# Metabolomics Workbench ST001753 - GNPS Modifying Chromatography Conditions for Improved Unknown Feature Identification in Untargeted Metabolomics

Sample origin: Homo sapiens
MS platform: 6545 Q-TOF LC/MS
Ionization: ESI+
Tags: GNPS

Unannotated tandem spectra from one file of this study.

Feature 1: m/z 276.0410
84.958 = 945; 131.069 = 1000; 155.876 = 522; 173.868 = 446; 202.208 = 41; 215.786 = 211; 216.936 = 334; 217.008 = 499; 220.827 = 507; 230.959 = 152; 235.019 = 632

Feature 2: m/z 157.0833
46.995 = 324; 47.020 = 16; 50.952 = 115; 51.939 = 207; 52.949 = 1000; 53.939 = 65; 56.964 = 281; 65.036 = 181; 66.040 = 126; 69.018 = 148; 70.065 = 105; 72.987 = 405; 73.022 = 15; 77.903 = 31; 81.936 = 319; 83.930 = 624; 83.964 = 13; 84.096 = 102; 84.957 = 73; 86.056 = 56; 93.052 = 204; 96.938 = 807; 97.136 = 30; 108.948 = 60; 109.057 = 91; 111.012 = 157; 125.956 = 145; 126.959 = 114; 138.948 = 43

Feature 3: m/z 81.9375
41.039 = 1000; 41.051 = 167; 67.040 = 161

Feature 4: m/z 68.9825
40.989 = 428; 42.033 = 618; 42.453 = 1000; 42.474 = 111

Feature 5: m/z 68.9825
41.039 = 1000; 41.063 = 46; 42.034 = 797; 42.060 = 35; 68.983 = 103

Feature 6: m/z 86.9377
40.987 = 392; 42.965 = 145; 44.992 = 187; 45.005 = 36; 56.943 = 229; 57.932 = 82; 69.933 = 1000; 70.943 = 212; 86.940 = 174

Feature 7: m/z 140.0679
51.938 = 24; 52.999 = 91; 54.947 = 1000; 54.973 = 23; 65.940 = 70; 67.936 = 50; 69.979 = 94; 81.063 = 29; 81.936 = 92; 83.930 = 862; 84.051 = 80; 93.995 = 335; 94.024 = 30; 96.077 = 392; 98.960 = 86; 121.952 = 95

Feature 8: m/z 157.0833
51.939 = 125; 52.948 = 603; 67.935 = 193; 68.940 = 123; 72.986 = 373; 79.947 = 166; 83.930 = 540; 84.957 = 158; 94.943 = 332; 94.973 = 17; 96.938 = 1000; 103.051 = 59; 108.950 = 104; 111.012 = 167; 113.028 = 243; 116.977 = 313; 117.025 = 18; 120.951 = 84; 121.026 = 93; 128.061 = 44

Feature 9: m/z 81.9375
41.039 = 1000; 51.986 = 95; 67.037 = 263; 80.051 = 518

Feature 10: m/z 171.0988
53.948 = 489; 55.934 = 177; 56.940 = 156; 67.935 = 627; 67.967 = 16; 78.950 = 82; 85.030 = 35; 93.975 = 255; 94.980 = 140; 96.936 = 223; 97.939 = 497; 98.956 = 383; 99.941 = 77; 104.958 = 104; 120.951 = 488; 122.968 = 1000; 128.060 = 179; 128.940 = 83; 131.170 = 76; 134.968 = 377; 139.885 = 164

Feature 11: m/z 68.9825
40.987 = 542; 42.033 = 1000; 52.939 = 481; 68.982 = 60

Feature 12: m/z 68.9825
41.039 = 324; 42.035 = 1000; 55.934 = 188

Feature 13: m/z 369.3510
57.069 = 255; 58.074 = 231; 71.086 = 187; 81.069 = 338; 83.085 = 217; 85.100 = 234; 95.085 = 523; 96.088 = 122; 97.099 = 206; 109.101 = 211; 110.074 = 151; 121.101 = 274; 123.117 = 224; 125.130 = 215; 135.116 = 498; 147.116 = 691; 161.132 = 472; 163.147 = 333; 175.145 = 330; 179.181 = 271; 189.164 = 266; 201.160 = 327; 203.182 = 285; 205.196 = 229; 233.225 = 312; 243.210 = 253; 259.239 = 134; 261.263 = 324; 264.121 = 126; 276.078 = 425; 313.289 = 484; 322.993 = 205; 323.857 = 154; 330.302 = 190; 351.375 = 111; 369.347 = 1000

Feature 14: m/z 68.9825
40.018 = 532; 42.034 = 1000; 42.069 = 29

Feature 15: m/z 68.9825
41.038 = 1000; 41.045 = 401

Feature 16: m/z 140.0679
43.054 = 136; 51.940 = 141; 54.947 = 1000; 54.977 = 17; 66.947 = 197; 67.935 = 125; 68.942 = 52; 81.943 = 63; 83.929 = 672; 83.962 = 13; 95.972 = 21; 96.077 = 214; 97.935 = 100; 122.951 = 26

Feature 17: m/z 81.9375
40.989 = 421; 53.022 = 529; 53.038 = 693; 67.041 = 1000

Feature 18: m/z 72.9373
41.039 = 13; 43.984 = 11; 44.997 = 49; 45.034 = 143; 55.935 = 838; 56.050 = 31; 56.966 = 15; 57.057 = 36; 72.937 = 1000

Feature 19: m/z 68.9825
41.003 = 1000; 41.038 = 438; 42.035 = 634

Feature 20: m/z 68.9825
40.987 = 416; 41.039 = 725; 42.034 = 1000

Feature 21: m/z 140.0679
51.940 = 107; 54.948 = 1000; 54.976 = 19; 57.935 = 171; 65.943 = 39; 68.938 = 12; 70.939 = 59; 82.939 = 65; 83.929 = 265; 84.043 = 130; 84.064 = 16; 88.862 = 11; 95.061 = 16; 95.975 = 162; 96.016 = 16; 96.033 = 29; 96.078 = 628; 96.115 = 12; 98.937 = 109; 99.937 = 52; 121.954 = 29; 140.068 = 36

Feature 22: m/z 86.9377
42.966 = 696; 42.998 = 15; 43.056 = 309; 43.070 = 46; 44.058 = 475; 45.052 = 81; 53.938 = 51; 54.021 = 44; 55.935 = 278; 56.942 = 171; 57.019 = 81; 58.941 = 103; 69.934 = 1000; 70.941 = 509

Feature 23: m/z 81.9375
40.987 = 1000; 42.035 = 128; 54.041 = 209; 55.935 = 959; 55.956 = 68; 55.976 = 35

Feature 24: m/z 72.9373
41.039 = 63; 43.017 = 16; 43.985 = 13; 44.992 = 125; 45.034 = 101; 55.935 = 1000; 72.938 = 991

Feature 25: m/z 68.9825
40.493 = 153; 42.035 = 1000; 55.932 = 44; 65.966 = 350; 68.979 = 198

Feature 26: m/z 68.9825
41.039 = 1000; 42.034 = 930; 62.895 = 101

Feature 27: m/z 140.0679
51.940 = 489; 53.001 = 181; 53.036 = 27; 54.946 = 1000; 54.976 = 13; 67.932 = 47; 68.943 = 15; 83.929 = 919; 94.943 = 43; 95.973 = 211; 96.076 = 413; 98.938 = 249; 98.958 = 203; 121.950 = 167

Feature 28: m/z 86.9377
41.040 = 404; 42.967 = 72; 42.983 = 65; 43.019 = 483; 44.050 = 79; 53.939 = 182; 55.934 = 39; 56.942 = 88; 57.941 = 25; 58.941 = 89; 69.934 = 698; 70.941 = 1000; 86.939 = 314

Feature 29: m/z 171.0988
53.947 = 636; 72.937 = 206; 73.038 = 439; 79.950 = 410; 92.964 = 176; 93.966 = 665; 94.977 = 830; 96.940 = 927; 97.044 = 1000; 97.079 = 89; 97.093 = 50; 97.940 = 288; 97.955 = 184; 104.960 = 581; 120.952 = 640; 122.968 = 688; 123.002 = 29; 126.946 = 452; 138.964 = 130; 140.938 = 61; 152.948 = 312; 152.976 = 143; 153.028 = 212; 153.041 = 100; 153.157 = 237

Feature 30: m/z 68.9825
42.033 = 1000; 42.467 = 265; 65.963 = 562; 68.979 = 218

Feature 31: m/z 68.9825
41.039 = 1000; 42.034 = 936; 42.061 = 66

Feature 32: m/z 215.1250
56.963 = 120; 84.958 = 617; 125.871 = 367; 125.917 = 18; 125.956 = 122; 127.864 = 204; 134.875 = 144; 140.911 = 1000; 140.949 = 42; 142.915 = 144; 142.942 = 204; 154.178 = 144; 157.063 = 129; 166.008 = 91; 170.932 = 172; 182.054 = 123; 185.853 = 143; 215.122 = 554

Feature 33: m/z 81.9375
53.039 = 367; 53.938 = 616; 67.041 = 1000; 67.071 = 38; 77.040 = 204

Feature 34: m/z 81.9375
40.987 = 603; 41.038 = 520; 42.042 = 582; 65.036 = 120; 67.042 = 1000

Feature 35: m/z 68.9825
40.494 = 600; 40.518 = 37; 40.987 = 162; 41.039 = 1000; 41.065 = 40; 42.034 = 600

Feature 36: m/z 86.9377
41.039 = 260; 42.967 = 260; 53.939 = 87; 56.942 = 175; 59.030 = 264; 68.982 = 59; 69.006 = 30; 69.037 = 30; 69.934 = 1000; 70.942 = 544; 86.935 = 172

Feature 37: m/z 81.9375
55.054 = 1000; 55.935 = 226; 79.940 = 855; 79.964 = 63

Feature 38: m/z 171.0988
52.946 = 252; 56.942 = 185; 57.933 = 10; 68.935 = 162; 73.009 = 92; 92.966 = 208; 92.994 = 15; 93.973 = 232; 94.974 = 357; 96.935 = 135; 97.939 = 1000; 122.966 = 297; 127.047 = 14; 138.962 = 175; 138.997 = 10; 139.978 = 29

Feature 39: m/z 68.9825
42.034 = 1000; 65.966 = 762

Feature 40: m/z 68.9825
40.987 = 270; 41.038 = 677; 41.062 = 11; 42.035 = 1000; 65.963 = 95; 68.986 = 21
